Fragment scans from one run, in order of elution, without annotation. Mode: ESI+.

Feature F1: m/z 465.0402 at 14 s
381.0788 100
382.0827 18
122.9231 18
198.9858 18
245.0509 17
136.9408 15
166.9500 12
127.0402 11
180.9755 10
120.0662 9
301.0165 9
112.8950 8
185.0286 8
143.0183 7

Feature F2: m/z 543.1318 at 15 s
543.1321 100
381.0791 30
245.0501 17
145.0504 8
365.0962 8
382.0801 5
127.0384 4
383.0794 4
275.0614 4
263.0596 3
246.0500 3
203.0418 2
351.0714 2
275.0221 2

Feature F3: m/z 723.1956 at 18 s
381.0797 100
362.0975 29
281.0711 25
365.1059 20
382.0824 15
383.0785 10
272.0667 8
528.1616 5
366.1127 5
200.0451 4
282.0685 4
191.0389 3
363.1000 3

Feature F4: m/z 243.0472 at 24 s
241.1542 100
196.0990 16
84.0818 11
131.0475 10
189.0527 10
243.0433 9
241.1202 8
81.0707 5

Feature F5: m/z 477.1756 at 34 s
242.0994 100
258.0653 72
276.0757 68
259.0432 20
477.1772 20
200.0603 16
277.0788 11
128.0020 10
218.0707 10
243.1023 8
459.1619 8
224.0885 6
240.0492 5
347.1106 5

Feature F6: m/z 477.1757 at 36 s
242.0994 100
258.0645 89
276.0746 68
259.0414 26
477.1742 25
200.0590 13
459.1649 11
259.0680 11
243.1026 8
128.0013 8
218.0708 6
146.0129 5
277.0779 5
240.0550 5

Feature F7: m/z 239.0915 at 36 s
128.0023 100
146.0125 23
200.0585 19
155.9971 17
210.0453 14
137.9866 12
124.0766 11
174.0074 8
228.0558 7
224.0931 7
218.0707 5
94.0654 5
138.0230 5
192.0312 5

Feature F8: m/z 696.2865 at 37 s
477.1750 100
258.0658 20
478.1799 19
276.0739 13
459.1654 12
347.1125 5
479.1803 4
460.1658 4
294.0876 3

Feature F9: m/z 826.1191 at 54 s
622.0302 100
188.0713 33
205.0958 15
623.0305 13
189.0751 4

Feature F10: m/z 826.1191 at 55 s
622.0285 100
188.0700 43
623.0334 18
205.0969 15
189.0748 6
206.1003 4
624.0359 4
146.0609 3

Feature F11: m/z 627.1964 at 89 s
624.0327 100
351.0865 51
333.0760 40
625.0331 16
204.0319 14
334.0773 9
295.1249 9
352.0911 9
222.0460 7
542.0059 6
627.1986 6
623.0407 6
316.0391 5
414.9856 5

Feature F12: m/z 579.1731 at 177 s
255.0650 100
417.1149 14
256.0679 13
297.0737 5
85.0275 4

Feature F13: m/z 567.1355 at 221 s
177.0545 100
145.0284 35
565.2849 30
207.0664 23
181.0506 20
178.0585 20
175.0404 19
146.0302 6
182.0547 5
149.0608 4
147.0477 3
107.0494 3

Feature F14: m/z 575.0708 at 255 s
177.0549 100
271.0619 34
145.0274 23
151.0401 9
309.0058 7
483.1469 6
345.0291 6
181.0504 5
461.1658 5
310.0130 4
471.0597 4
117.0322 4
327.0165 4
272.0634 3

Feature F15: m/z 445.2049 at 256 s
445.2048 100
333.0789 47
334.0839 6
335.0914 5
313.1628 4
249.0307 2
201.0381 2
275.0742 1

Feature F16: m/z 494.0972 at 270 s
271.0598 100
309.0072 32
327.0191 26
345.0312 24
272.0633 22
293.0417 19
363.0401 13
310.0125 8
273.0668 5
290.0364 4
369.0304 4
387.0383 4
187.0621 4
351.0157 4

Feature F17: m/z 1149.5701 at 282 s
205.0704 100
187.0601 39
421.3506 38
439.3589 37
457.3678 20
440.3607 18
127.0378 17
169.0479 14
145.0482 14
163.0618 13
458.3696 13
319.1039 10
141.0179 10
206.0767 10

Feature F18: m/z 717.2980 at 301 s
127.0393 100
523.1276 87
497.0825 82
229.0708 72
423.0802 64
289.0918 60
347.0989 57
557.1071 48
458.7239 43
539.0980 32
443.1082 31
248.0544 28
424.0780 27
467.7346 26

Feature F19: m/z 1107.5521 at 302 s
439.3571 100
421.3474 74
457.3671 43
169.0760 29
422.3488 27
440.3602 27
163.0597 26
159.0916 20
902.3897 20
930.3779 18
458.3708 18
423.3596 17
615.3856 15
928.4031 14

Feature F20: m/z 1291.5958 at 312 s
169.0493 100
437.3429 58
331.1028 35
455.3523 30
109.0289 26
425.3409 18
439.3494 12
456.3530 12
419.3329 11
127.0379 10
473.3570 10
332.1020 9
457.3695 9
271.0821 9

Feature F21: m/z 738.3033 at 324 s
109.0284 100
423.0840 97
169.0512 93
497.0856 74
523.1254 70
488.2341 50
347.0946 45
479.2293 43
127.0399 42
479.7335 37
488.7383 32
363.0584 26
424.0844 24
498.0875 24

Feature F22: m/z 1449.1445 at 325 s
1445.6501 100
1444.6407 70
169.0499 39
1446.6478 37
1443.6548 25
331.1012 15
109.0278 14
959.5007 11
439.3584 10
170.0518 7
440.3571 6
960.4836 5
507.1288 5
271.0766 5

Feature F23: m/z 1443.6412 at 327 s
1443.6382 100
169.0503 21
331.1013 18
271.0769 6
109.0283 5
457.3711 5
440.3646 4
139.0384 4
959.4921 3
981.4828 3
507.1375 3
127.0398 3
332.1088 3

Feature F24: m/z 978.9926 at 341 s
523.1279 100
524.1275 29
499.2482 20
423.3609 16
497.0845 16
145.0484 12
163.0581 11
461.1229 11
441.3676 10
347.0916 9
499.7416 9
423.0858 9
661.7883 8
432.0997 8

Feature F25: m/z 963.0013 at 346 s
507.1335 100
129.0541 30
147.0646 27
423.3616 23
491.2389 23
500.2439 22
508.1355 21
441.3734 20
85.0294 16
733.3101 13
481.0842 11
491.7413 11
500.7476 11
541.1091 10

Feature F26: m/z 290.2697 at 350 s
242.2491 100
290.2671 37
88.0767 16
118.0862 5
243.2513 5
272.2574 5
122.0800 4
202.1048 4
84.9585 3
123.1131 3

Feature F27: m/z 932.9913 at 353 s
477.1232 100
478.1217 14
786.4326 10
786.9318 8
147.0660 7
301.0901 7
423.3617 5
415.1227 4
129.0549 4
441.3695 4
859.9684 4
557.2386 3
859.4571 3
481.3626 3

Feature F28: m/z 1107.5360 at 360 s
1107.5337 100
523.1274 10

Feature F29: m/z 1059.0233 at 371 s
477.1228 100
478.1274 22
301.0868 16
145.0503 13
423.3586 10
424.3616 8
459.1096 8
415.1177 6
217.1938 5
231.2126 5
269.0622 4
137.0209 4
189.1617 4

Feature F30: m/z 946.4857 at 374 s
946.4874 100
361.0754 25
362.0811 6
343.0638 5
437.1973 3
299.0724 2
835.4363 2
344.0638 2
281.0617 2
127.0420 2

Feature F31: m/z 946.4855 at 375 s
946.4886 100
361.0738 34
343.0663 9
423.3543 6
362.0803 6
269.0580 5

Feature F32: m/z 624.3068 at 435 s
622.0289 100
540.0063 10
477.9900 4

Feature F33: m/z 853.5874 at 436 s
853.5891 100

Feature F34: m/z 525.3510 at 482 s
525.3502 100
522.5977 6
128.9501 5

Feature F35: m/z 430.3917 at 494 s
311.2950 100
312.2983 25
430.3887 12
158.9637 7
226.9501 6
371.1605 6
128.9549 5

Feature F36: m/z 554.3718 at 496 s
554.3717 100
128.9545 12
551.6342 10
80.9451 5

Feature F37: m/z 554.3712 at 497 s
554.3716 100
551.6325 7
158.9651 5
128.9535 4

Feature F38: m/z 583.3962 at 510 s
583.3953 100
132.9880 5

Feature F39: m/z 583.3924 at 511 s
583.3938 100
558.0063 5
581.6174 3
128.9536 3
519.2649 2

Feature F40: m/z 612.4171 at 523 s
612.4151 100
609.3444 17
610.3412 9
283.2659 9
128.9537 6
216.9220 5
200.9491 4
132.9894 4

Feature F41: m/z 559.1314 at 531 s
559.1322 100
90.9763 5
253.0944 3

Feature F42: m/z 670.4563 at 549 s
670.4565 100
128.9524 5
200.9551 5
311.2960 4

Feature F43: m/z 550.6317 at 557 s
550.6296 100
128.9545 8
80.9496 5

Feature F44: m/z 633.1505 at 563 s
633.1495 100
184.8904 5
158.9647 4

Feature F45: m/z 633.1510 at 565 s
633.1514 100
311.2971 6
128.9544 4
329.2431 3
184.8880 3
355.0756 3

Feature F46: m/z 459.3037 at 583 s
347.1770 100
291.1165 79
235.0518 76
348.1795 27
292.1188 22
236.0551 16
184.8914 9
403.2384 9
147.1174 5
459.2994 5
404.2449 5
457.3476 4
293.1241 4
349.1946 3

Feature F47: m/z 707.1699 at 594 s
707.1683 100
216.9245 7
705.4474 5
200.9547 5
285.8166 4
704.4576 4

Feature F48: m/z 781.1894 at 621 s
781.1906 100
184.0748 11
284.8116 8
216.9253 8
342.7730 5
242.8431 4
400.7319 4

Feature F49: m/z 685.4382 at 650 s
685.4362 100
216.9241 32
226.9527 19
683.4363 10
158.9632 9
80.9487 8
218.9197 7
184.8899 7
219.1055 6
356.0802 6
221.1145 6
149.0613 5

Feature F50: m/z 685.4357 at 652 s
685.4348 100
216.9219 22
226.9487 22
158.9645 17
218.9217 11
683.4279 11
243.9429 7
184.8898 6
205.0489 6
123.0421 5
206.8915 5
327.1329 5

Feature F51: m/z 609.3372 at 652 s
609.3430 100
200.9490 19
607.3376 13
216.9242 12
606.4224 12
371.1666 11
237.1078 11
283.2628 10
311.2955 8
226.9528 7
218.9207 6
193.0829 6
158.9632 6
184.8861 6

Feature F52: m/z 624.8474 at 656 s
622.0301 100
623.0334 15
540.0082 11
477.9899 4
558.0189 3

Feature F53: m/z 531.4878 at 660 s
531.4857 100
158.9640 17
226.9526 10
90.9771 9
529.4661 4
529.4072 4
200.9536 4
123.0425 4
529.2838 3
237.1140 3
295.1548 3
80.9463 3
132.9910 2
221.1165 2

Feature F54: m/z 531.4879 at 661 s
531.4883 100
158.9661 11
226.9547 8
90.9784 7
184.8898 3
123.0443 3
529.4268 2
529.4579 2
200.9494 2
80.9493 2
128.9530 2
132.9873 2
107.9680 1
249.1114 1

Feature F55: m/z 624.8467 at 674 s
622.0300 100
623.0345 16
540.0064 13
226.9507 4
558.0192 4
477.9886 3
216.9227 3

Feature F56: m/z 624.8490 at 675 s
622.0311 100
623.0311 15
540.0056 13
216.9246 6
226.9537 6
477.9917 5
158.9636 4

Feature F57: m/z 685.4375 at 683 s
685.4352 100
226.9535 25
216.9240 21
683.4360 9
158.9633 7
123.0418 6
352.8941 5
683.5565 5
218.9201 5
243.9423 5
267.1208 4
200.9552 4
90.9781 4
343.2271 4

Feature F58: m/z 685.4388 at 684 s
685.4374 100
216.9262 22
218.9196 21
226.9505 17
158.9657 9
80.9495 6
149.0204 5
683.4675 5
354.8914 4
315.1902 4
297.1278 4

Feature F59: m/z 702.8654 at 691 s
226.9514 100
158.9642 32
90.9772 13
362.9299 12
430.9093 7
200.9542 6
699.5688 5
227.9574 4
243.9392 4
181.0856 4
238.9538 4

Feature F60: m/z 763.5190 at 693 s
101.0710 100
226.9515 83
216.9232 32
420.8865 16
218.9193 13
352.8972 13
158.9646 12
102.0740 10
362.9260 10
200.9536 9
90.9746 6

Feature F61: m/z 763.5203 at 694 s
101.0715 100
226.9522 48
216.9228 16
352.9010 8
158.9632 8
218.9205 5
420.8841 5
200.9520 5
102.0753 4
362.9253 4
98.0730 4
354.8984 4
352.8068 3

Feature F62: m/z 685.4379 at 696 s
685.4374 100

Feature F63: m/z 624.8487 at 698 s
622.0293 100
623.0387 11
540.0049 11
226.9512 9
158.9635 6
216.9238 6
558.0199 5
477.9920 5
218.9200 3

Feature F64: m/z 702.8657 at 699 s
226.9517 100
158.9664 23
362.9263 16
200.9536 8
90.9776 7
227.9537 6
216.9223 5
430.9117 4
64.9796 4
237.1084 4
228.9543 4
161.0181 3
261.0363 3

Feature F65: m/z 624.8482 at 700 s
622.0309 100
623.0340 14
226.9519 13
540.0128 10
158.9650 7
216.9240 4
558.0233 4
90.9768 3
477.9966 3

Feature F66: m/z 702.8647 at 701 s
226.9517 100
158.9648 32
362.9264 20
216.9261 8
430.9140 8
294.9404 7
200.9527 6
90.9774 6
699.6414 3
228.9628 3

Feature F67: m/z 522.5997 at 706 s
522.5975 100
158.9629 4
90.9775 3
237.1086 3
80.9476 3
216.9243 3
226.9527 2
162.9975 2
193.0851 2
277.1405 2
295.1536 2
270.3157 2
520.5833 2
298.3513 2

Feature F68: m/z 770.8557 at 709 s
226.9526 100
362.9268 29
158.9645 25
430.9160 12
294.9418 8
227.9553 7
218.9135 4
498.9007 4
200.9494 4
292.9698 4
216.9236 4
559.5101 3

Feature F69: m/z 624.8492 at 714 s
622.0309 100
623.0328 17
226.9522 14
540.0089 11
158.9653 6
216.9235 6
558.0197 5
477.9901 4
90.9771 4
200.9501 3

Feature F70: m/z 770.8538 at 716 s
226.9532 100
362.9281 19
158.9637 16
430.9138 13
227.9532 5
294.9449 5
90.9769 5
216.9229 4

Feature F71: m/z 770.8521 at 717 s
226.9525 100
362.9244 24
158.9642 23
430.9176 10
200.9529 8
227.9548 7
294.9371 7
90.9772 6
216.9228 5
132.9876 4

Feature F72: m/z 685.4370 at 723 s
685.4382 100
226.9515 11
158.9634 5
243.9433 3
216.9260 3
683.4292 2
683.5848 2

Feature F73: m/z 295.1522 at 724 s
90.9769 100
158.9649 34
237.1078 15
226.9497 13
179.0689 11
195.0976 7
235.0935 7

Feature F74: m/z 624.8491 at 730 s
622.0292 100
623.0349 14
226.9507 13
216.9231 11
540.0035 10
158.9643 6
477.9921 5
558.0118 4
413.9798 4
351.9637 3
331.9527 3
455.9866 3

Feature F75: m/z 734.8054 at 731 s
226.9526 100
158.9642 21
362.9297 11
90.9774 10
294.9404 5
327.0092 5
379.9111 4
731.5980 4

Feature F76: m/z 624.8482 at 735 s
622.0288 100
623.0272 14
226.9511 11
158.9650 10
216.9216 8
540.0071 7
477.9880 7
90.9772 6
455.9845 4
558.0146 4

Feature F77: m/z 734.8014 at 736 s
226.9511 100
158.9645 20
362.9243 11
227.9539 9
430.9127 6
90.9743 5
263.1304 5
437.1985 5
327.0513 5

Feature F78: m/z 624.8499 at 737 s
622.0301 100
623.0340 18
226.9510 15
540.0077 12
158.9647 7
216.9221 7
477.9882 6
415.9753 4
90.9771 3

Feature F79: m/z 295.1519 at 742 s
90.9770 100
158.9650 42
179.0681 11
235.0942 9
237.1095 8
295.1523 7
293.1336 5
123.0794 5

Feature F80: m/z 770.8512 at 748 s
226.9512 100
362.9254 22
158.9641 18
430.9121 10
294.9399 7
227.9575 4
90.9769 3

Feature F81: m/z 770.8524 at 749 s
226.9512 100
362.9268 25
158.9648 19
430.9129 12
294.9389 6
227.9565 5
90.9768 5

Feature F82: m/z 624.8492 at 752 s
622.0292 100
623.0300 22
226.9523 15
540.0072 15
158.9646 10
216.9240 6
477.9892 6
90.9765 6
558.0118 5
393.9721 4
200.9519 4

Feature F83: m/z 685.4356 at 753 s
685.4386 100
226.9514 10
158.9636 5
683.4299 3
123.0412 2
683.6108 2
243.9407 2
251.1265 2
311.1509 2
251.0912 2

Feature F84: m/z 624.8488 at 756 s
622.0298 100
226.9515 14
623.0346 13
540.0074 10
158.9649 8
477.9901 7
216.9213 6
558.0208 5
200.9522 4
311.2996 3
90.9772 3

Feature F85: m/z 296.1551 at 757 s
90.9768 100
158.9643 25
237.1098 17
179.0675 16
123.0419 6
226.9551 6
158.1910 5
195.1019 4

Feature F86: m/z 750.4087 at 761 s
709.3817 100
710.3853 49
711.3815 47
226.9504 24
712.3825 20
158.9638 18
270.9776 8
713.4030 5
379.9213 4
216.9236 4
218.9213 3
90.9736 3
237.1060 3
545.3481 3

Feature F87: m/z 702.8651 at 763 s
226.9520 100
158.9635 20
362.9267 16
90.9773 5
430.9074 4
227.9551 4
294.9404 4

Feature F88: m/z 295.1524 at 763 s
90.9774 100
158.9626 26
237.1071 12
179.0675 8
226.9477 5
293.1286 4
235.0958 4

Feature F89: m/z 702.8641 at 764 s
226.9516 100
158.9631 18
362.9249 11
294.9374 6
430.9128 6
90.9764 5
227.9529 5

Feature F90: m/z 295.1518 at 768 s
90.9765 100
158.9641 50
179.0674 26
237.1130 17
226.9496 14
293.1369 9
235.0968 6

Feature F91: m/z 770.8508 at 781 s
226.9521 100
362.9272 21
158.9639 16
430.9152 16
294.9347 7
216.9229 7

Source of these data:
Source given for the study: food metagenome
Instrument: maXis
Study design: Untargeted LC-MS/MS of peanut-based food products (peanut powder with amylase, corn-soy blends, ready-to-use supplementary food) extracted with ethanol or methanol. The design compares extraction solvents across products.
Extract: methanol
Material: corn-soy blend plus
Method: C18 RP-UHPLC maXis positive
Title: Peanut powders and RUSF
Tags: food
